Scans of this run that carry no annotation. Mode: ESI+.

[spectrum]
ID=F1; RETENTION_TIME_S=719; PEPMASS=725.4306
#ProductMz|Int.
119.0130|0.06
132.9905|0.14
137.0554|0.06
138.0877|0.06
195.0054|0.07
198.9745|1.00
205.1198|0.12
216.9835|0.13
253.1163|0.07
269.0112|0.06
285.1129|0.06
349.1615|0.06
351.1718|0.06
367.1677|0.06
369.1754|0.06
495.2595|0.12
509.4541|0.19
587.5651|0.07
685.3387|0.06
685.4387|0.63
686.4355|0.26
725.4320|0.55

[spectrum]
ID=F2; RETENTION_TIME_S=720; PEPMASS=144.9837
#ProductMz|Int.
105.9594|0.05
121.9697|1.00
122.9719|0.11
123.9666|0.19
131.9614|0.10
133.9561|0.04

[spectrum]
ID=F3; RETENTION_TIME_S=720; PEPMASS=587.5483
#ProductMz|Int.
121.1029|0.05
152.0779|0.05
163.0715|0.05
178.9101|0.05
210.0566|0.08
222.8842|0.07
242.1004|0.04
242.1285|0.05
242.8495|0.05
246.0380|0.05
269.1232|0.04
275.1642|0.05
279.1123|0.06
284.2934|0.36
285.2978|0.10
291.0960|0.06
311.2926|0.06
319.1290|0.05
321.1262|0.05
357.1985|0.05
386.0280|0.05
587.5498|1.00

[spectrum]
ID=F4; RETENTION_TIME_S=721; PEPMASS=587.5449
#ProductMz|Int.
103.0193|0.04
123.0847|0.04
158.9671|0.06
176.9999|0.04
181.0857|0.05
189.0531|0.06
215.0445|0.04
235.1355|0.06
237.1085|0.06
247.1297|0.06
249.1111|0.05
267.1250|0.05
284.2907|0.28
285.2880|0.09
291.1329|0.04
315.2031|0.05
319.2168|0.06
327.1550|0.04
358.1451|0.05
451.2749|0.05
543.0869|0.04
587.5491|1.00

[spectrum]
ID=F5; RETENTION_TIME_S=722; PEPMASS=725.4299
#ProductMz|Int.
123.0429|0.07
198.9396|0.10
198.9730|1.00
204.0786|0.05
216.9867|0.17
233.1458|0.06
287.1941|0.09
288.1956|0.07
309.1380|0.05
409.1650|0.07
417.3109|0.05
423.1860|0.06
475.2420|0.06
483.2080|0.11
509.4632|0.05
510.4817|0.09
647.4235|0.06
685.3617|0.06
685.4319|0.53
686.4443|0.22
687.4575|0.09
725.4302|0.50

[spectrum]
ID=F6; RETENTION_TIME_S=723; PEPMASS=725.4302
#ProductMz|Int.
177.0734|0.06
195.0065|0.08
198.9745|1.00
199.9790|0.07
216.9796|0.09
237.1066|0.07
285.2521|0.04
287.1954|0.05
313.2695|0.05
437.1869|0.06
447.2078|0.04
461.2315|0.06
483.2060|0.06
537.4841|0.04
538.4803|0.04
551.5197|0.09
552.4969|0.07
685.3291|0.04
685.4328|0.29
686.4302|0.22
687.4392|0.05
725.4324|0.40

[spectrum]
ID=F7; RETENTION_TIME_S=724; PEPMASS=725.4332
#ProductMz|Int.
137.1330|0.05
181.0891|0.05
194.9931|0.05
198.9749|1.00
216.9251|0.05
216.9859|0.07
239.2359|0.04
269.1387|0.05
285.1306|0.05
301.1426|0.04
323.1373|0.06
415.2171|0.05
461.2282|0.05
496.2675|0.05
509.4582|0.08
510.4395|0.05
537.4880|0.10
551.5025|0.08
685.4340|0.35
686.4385|0.17
687.4487|0.06
725.4399|0.37

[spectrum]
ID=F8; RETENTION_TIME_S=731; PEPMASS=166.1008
#ProductMz|Int.
96.0688|0.06
105.0770|0.07
106.0637|0.05
107.0472|0.06
107.0676|0.06
108.0600|0.08
108.0847|0.08
109.0465|0.05
123.0952|0.07
124.0892|1.00
125.0521|0.08
125.0743|0.10
125.0941|0.14
148.0893|0.11
149.0723|0.10
150.1034|0.09

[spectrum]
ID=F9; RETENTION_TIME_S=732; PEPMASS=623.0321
#ProductMz|Int.
125.9935|0.08
158.9618|0.06
216.9261|0.06
226.9511|0.12
247.9314|0.07
289.9408|0.08
329.9603|0.09
331.9518|0.12
351.9560|0.09
393.9683|0.25
413.9806|0.12
415.9721|0.16
416.9537|0.06
455.9809|0.12
457.9751|0.11
475.9914|0.20
476.9903|0.06
477.9866|0.31
540.0082|0.67
541.0059|0.14
558.0161|0.32
623.0304|1.00

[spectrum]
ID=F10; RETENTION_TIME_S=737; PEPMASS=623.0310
#ProductMz|Int.
267.9413|0.06
287.9443|0.04
289.9413|0.09
291.9355|0.04
311.9452|0.04
331.9549|0.10
333.9505|0.05
351.9594|0.09
393.9684|0.16
413.9744|0.12
415.9731|0.14
455.9828|0.15
456.9811|0.06
457.9800|0.09
475.9946|0.23
477.9861|0.33
478.9782|0.05
540.0057|1.00
541.0051|0.10
558.0172|0.25
559.0168|0.05
623.0323|0.84

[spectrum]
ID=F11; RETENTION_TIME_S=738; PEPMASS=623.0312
#ProductMz|Int.
247.9319|0.06
287.9471|0.09
289.9418|0.06
291.9403|0.07
331.9507|0.18
333.9448|0.08
351.9590|0.07
352.9477|0.09
353.9547|0.08
393.9701|0.29
395.9672|0.07
411.9842|0.07
413.9792|0.12
415.9717|0.13
455.9851|0.28
457.9869|0.09
475.9913|0.30
477.9866|0.42
540.0065|1.00
541.0090|0.13
558.0165|0.36
623.0341|0.87

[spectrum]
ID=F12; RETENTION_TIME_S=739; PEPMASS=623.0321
#ProductMz|Int.
287.9470|0.05
289.9435|0.06
290.9291|0.06
291.9429|0.04
311.9482|0.05
331.9503|0.11
351.9571|0.06
353.9536|0.06
373.9660|0.06
393.9680|0.22
413.9760|0.15
415.9684|0.16
455.9886|0.16
457.9781|0.08
475.9947|0.19
476.9948|0.04
477.9880|0.39
478.9800|0.06
540.0059|0.82
541.0095|0.10
558.0178|0.32
623.0303|1.00

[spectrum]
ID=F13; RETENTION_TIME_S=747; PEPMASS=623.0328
#ProductMz|Int.
269.9371|0.05
287.9472|0.05
289.9420|0.07
290.9272|0.06
291.9369|0.05
311.9474|0.05
331.9514|0.16
333.9507|0.05
351.9577|0.10
353.9543|0.05
393.9695|0.27
395.9661|0.05
413.9742|0.16
415.9715|0.15
455.9877|0.20
457.9809|0.07
475.9929|0.25
477.9888|0.39
540.0057|1.00
541.0079|0.12
558.0142|0.37
623.0328|0.89

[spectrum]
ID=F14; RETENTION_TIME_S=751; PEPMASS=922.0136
#ProductMz|Int.
153.0888|0.03
202.8714|0.03
214.9232|0.03
226.1550|0.03
250.9374|0.03
264.9012|0.03
268.9448|0.04
330.8964|0.03
333.8252|0.03
377.8886|0.03
520.7294|0.03
622.0237|0.12
623.0360|0.03
705.9602|0.03
758.3662|0.04
789.9952|0.05
816.0555|0.03
853.4660|0.03
907.8223|0.03
922.0114|1.00

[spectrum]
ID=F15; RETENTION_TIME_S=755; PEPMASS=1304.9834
#ProductMz|Int.
561.0067|0.03
562.0131|0.03
582.0143|0.15
583.0111|0.03
602.0231|0.08
622.0308|0.03
637.9510|0.06
663.9518|0.04
681.9594|0.18
682.9570|0.03
683.9550|0.37
684.9598|0.08
685.9523|0.16
686.9628|0.03
701.9620|1.00
702.9675|0.11
703.9637|0.49
704.9657|0.04
705.9781|0.03
711.9617|0.11
712.9631|0.03
713.9538|0.07

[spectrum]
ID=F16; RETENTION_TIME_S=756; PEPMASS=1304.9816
#ProductMz|Int.
266.9120|0.03
582.0195|0.11
602.0204|0.10
622.0236|0.03
637.9454|0.04
639.9465|0.03
661.9548|0.03
663.9459|0.04
681.9559|0.13
683.9505|0.30
684.9512|0.03
685.9540|0.13
701.8579|0.03
701.9626|1.00
702.9600|0.16
703.9608|0.47
704.9589|0.07
711.9581|0.07
712.9503|0.02
713.9608|0.07
1304.9758|0.03

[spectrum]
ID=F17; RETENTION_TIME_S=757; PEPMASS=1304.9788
#ProductMz|Int.
582.0201|0.08
602.0164|0.07
661.9532|0.03
663.9476|0.03
681.9509|0.11
683.9487|0.29
684.9479|0.05
685.9473|0.12
701.9619|1.00
702.9631|0.12
703.9611|0.34
704.9630|0.07
711.9628|0.09
712.9556|0.02
713.9479|0.08
724.9677|0.02
1304.9747|0.02

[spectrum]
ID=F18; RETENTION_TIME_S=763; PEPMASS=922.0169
#ProductMz|Int.
152.0047|0.02
226.8919|0.04
264.8708|0.02
266.9045|0.03
274.9066|0.02
282.8831|0.10
288.8772|0.03
315.8813|0.03
316.8759|0.02
407.9681|0.02
477.8666|0.03
554.6469|0.03
622.0198|0.11
705.9866|0.05
711.9517|0.02
721.9467|0.03
729.9379|0.02
739.9364|0.03
779.7017|0.02
789.9839|0.04
790.0308|0.02
922.0140|1.00

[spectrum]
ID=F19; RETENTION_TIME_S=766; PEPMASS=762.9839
#ProductMz|Int.
393.9788|0.14
477.9893|0.29
502.0159|0.14
540.0100|0.44
582.0074|0.13
598.0110|0.28
601.9381|0.13
602.0213|0.97
603.0333|0.19
622.0232|0.22
629.9576|0.20
647.9550|0.30
677.9594|1.00
693.9809|0.16
695.9705|0.91
696.9863|0.15
705.9893|0.16
711.9630|0.18
719.9765|0.15
721.9504|0.68
739.9658|0.74
740.9580|0.20

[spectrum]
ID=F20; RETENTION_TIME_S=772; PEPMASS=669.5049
#ProductMz|Int.
172.0230|0.04
227.0166|0.03
246.8509|0.02
266.9096|0.02
319.8030|0.04
442.8869|0.02
448.8347|0.03
478.0018|0.03
522.8248|0.02
527.7775|0.03
533.6396|0.02
540.0015|0.07
594.1620|0.02
602.0202|0.14
621.8773|0.03
622.0318|1.00
623.0330|0.14
628.9848|0.03
666.2651|0.02

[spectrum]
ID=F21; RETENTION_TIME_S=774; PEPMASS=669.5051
#ProductMz|Int.
266.9129|0.04
282.8749|0.04
312.8459|0.03
315.9105|0.03
331.9628|0.03
393.9259|0.03
413.9767|0.03
415.9726|0.04
478.1544|0.03
485.1473|0.03
494.1173|0.03
514.2108|0.03
540.0126|0.10
581.7738|0.03
601.6297|0.04
602.0184|0.11
608.9878|0.03
621.9425|0.09
622.0291|1.00
622.9709|0.03
623.0396|0.34
624.0347|0.04

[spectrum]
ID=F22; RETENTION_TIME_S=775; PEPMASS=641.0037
#ProductMz|Int.
137.0996|0.19
465.2510|0.14
475.9942|0.13
582.0247|0.13
602.0272|1.00
617.9609|0.15
634.0208|0.12

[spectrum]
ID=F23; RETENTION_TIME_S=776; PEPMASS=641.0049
#ProductMz|Int.
125.9819|0.19
189.9288|0.14
197.0279|0.14
271.9376|0.15
329.9187|0.13
391.8174|0.12
456.9669|0.11
474.7936|0.14
501.6848|0.12
536.7714|0.18
576.8301|0.11
601.9575|0.13
602.0292|1.00
603.0124|0.21
622.0364|0.18
641.0142|0.13

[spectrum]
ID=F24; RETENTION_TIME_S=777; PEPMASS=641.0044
#ProductMz|Int.
167.9582|0.13
248.9800|0.19
301.8994|0.13
318.8952|0.15
375.9433|0.18
404.8876|0.15
412.7713|0.15
484.7068|0.18
534.6828|0.17
539.9941|0.18
579.7324|0.13
595.1193|0.13
602.0190|1.00
603.0173|0.19
622.0249|0.34
638.9444|0.15

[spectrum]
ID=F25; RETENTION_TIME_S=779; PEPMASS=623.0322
#ProductMz|Int.
269.9357|0.04
289.9436|0.08
291.9373|0.04
311.9507|0.04
331.9529|0.12
333.9496|0.04
351.9597|0.09
353.9540|0.05
391.9723|0.04
393.9689|0.23
395.9637|0.04
413.9761|0.14
415.9708|0.14
455.9859|0.21
457.9828|0.05
475.9922|0.22
477.9878|0.38
478.9841|0.05
540.0056|1.00
541.0071|0.11
558.0174|0.35
623.0325|0.86

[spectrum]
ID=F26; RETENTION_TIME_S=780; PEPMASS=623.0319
#ProductMz|Int.
125.9942|0.06
289.9427|0.07
290.9260|0.05
311.9471|0.04
331.9520|0.15
333.9474|0.05
351.9582|0.09
353.9555|0.05
373.9610|0.06
393.9688|0.25
413.9748|0.13
415.9703|0.17
455.9860|0.23
457.9811|0.08
475.9921|0.25
477.9880|0.43
478.9863|0.05
540.0059|1.00
541.0087|0.13
558.0159|0.39
559.0199|0.05
623.0319|1.00

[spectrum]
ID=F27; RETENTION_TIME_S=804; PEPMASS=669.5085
#ProductMz|Int.
103.9987|0.05
232.9239|0.05
331.9564|0.04
341.3243|0.04
341.7578|0.06
415.9922|0.04
477.9702|0.05
511.0823|0.04
539.9492|0.04
540.0098|0.11
541.0311|0.04
558.0093|0.04
581.9998|0.08
584.0791|0.04
602.0170|0.16
608.7241|0.05
621.9148|0.05
622.0294|1.00
623.0487|0.09
624.0193|0.05
641.0103|0.04
659.9702|0.07

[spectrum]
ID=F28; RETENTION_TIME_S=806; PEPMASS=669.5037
#ProductMz|Int.
349.9874|0.05
353.0023|0.04
540.0085|0.22
601.8987|0.04
602.0331|0.15
621.9116|0.04
622.0245|1.00
623.0156|0.17
637.9893|0.04
641.0027|0.07
641.5010|0.04

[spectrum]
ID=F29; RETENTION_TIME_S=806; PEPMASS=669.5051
#ProductMz|Int.
158.9714|0.05
211.1476|0.04
291.9376|0.05
296.9285|0.04
309.9767|0.05
331.9505|0.06
415.9699|0.04
476.0106|0.04
477.9899|0.05
520.0002|0.05
522.0042|0.06
540.0087|0.10
558.0150|0.04
560.0037|0.04
582.0058|0.07
602.0203|0.17
603.0301|0.05
611.1968|0.04
622.0298|1.00
623.0296|0.14

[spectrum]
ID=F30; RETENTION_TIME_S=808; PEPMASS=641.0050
#ProductMz|Int.
407.0428|0.07
455.9892|0.08
496.9829|0.07
540.0084|0.14
541.9926|0.11
561.9993|0.07
601.8508|0.10
602.0205|1.00
602.9102|0.07
603.0340|0.09
604.0308|0.07
604.9628|0.08
641.0028|0.19

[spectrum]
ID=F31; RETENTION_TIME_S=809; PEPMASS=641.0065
#ProductMz|Int.
290.9262|0.09
328.9856|0.09
391.9223|0.08
422.8942|0.08
517.9484|0.17
517.9968|0.08
538.0092|0.09
562.0093|0.09
582.0250|0.09
602.0251|1.00
602.9981|0.11
603.0330|0.15
619.9946|0.08

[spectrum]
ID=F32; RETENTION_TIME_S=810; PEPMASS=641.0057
#ProductMz|Int.
209.0801|0.07
354.9412|0.06
393.9542|0.06
444.8039|0.07
448.8112|0.06
518.9860|0.09
538.0187|0.06
562.0132|0.06
601.9095|0.08
602.0223|1.00
603.0284|0.15
640.9976|0.11

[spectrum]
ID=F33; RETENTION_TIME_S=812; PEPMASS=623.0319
#ProductMz|Int.
269.9353|0.04
289.9431|0.07
290.9254|0.04
291.9370|0.05
331.9518|0.13
351.9598|0.10
353.9534|0.05
373.9599|0.04
393.9691|0.24
395.9643|0.04
413.9749|0.15
415.9714|0.14
455.9857|0.19
457.9832|0.07
475.9931|0.23
477.9884|0.40
478.9877|0.05
540.0057|1.00
541.0093|0.11
558.0168|0.34
559.0205|0.04
623.0319|0.89

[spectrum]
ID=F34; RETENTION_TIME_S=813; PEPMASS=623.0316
#ProductMz|Int.
125.9944|0.05
289.9428|0.06
290.9286|0.05
291.9402|0.05
331.9525|0.12
351.9583|0.09
352.9443|0.04
353.9541|0.06
393.9694|0.27
395.9635|0.07
413.9759|0.15
415.9713|0.16
455.9857|0.22
457.9801|0.08
475.9916|0.23
477.9891|0.38
478.9882|0.05
540.0056|1.00
541.0085|0.12
558.0162|0.33
559.0192|0.05
623.0322|0.90

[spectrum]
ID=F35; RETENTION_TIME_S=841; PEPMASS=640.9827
#ProductMz|Int.
168.0080|0.07
269.9648|0.07
289.9535|0.07
355.1215|0.07
445.0507|0.06
495.9883|0.07
539.9869|0.07
540.8835|0.08
582.0123|0.06
602.0038|1.00
603.0220|0.12
603.9781|0.06
621.9809|0.11
637.9473|0.08
640.9846|0.13

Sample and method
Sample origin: Bacillus subtilis
Acquired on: maXis
Run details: genotype: morphotype S; strain: EA-CB0015
Project: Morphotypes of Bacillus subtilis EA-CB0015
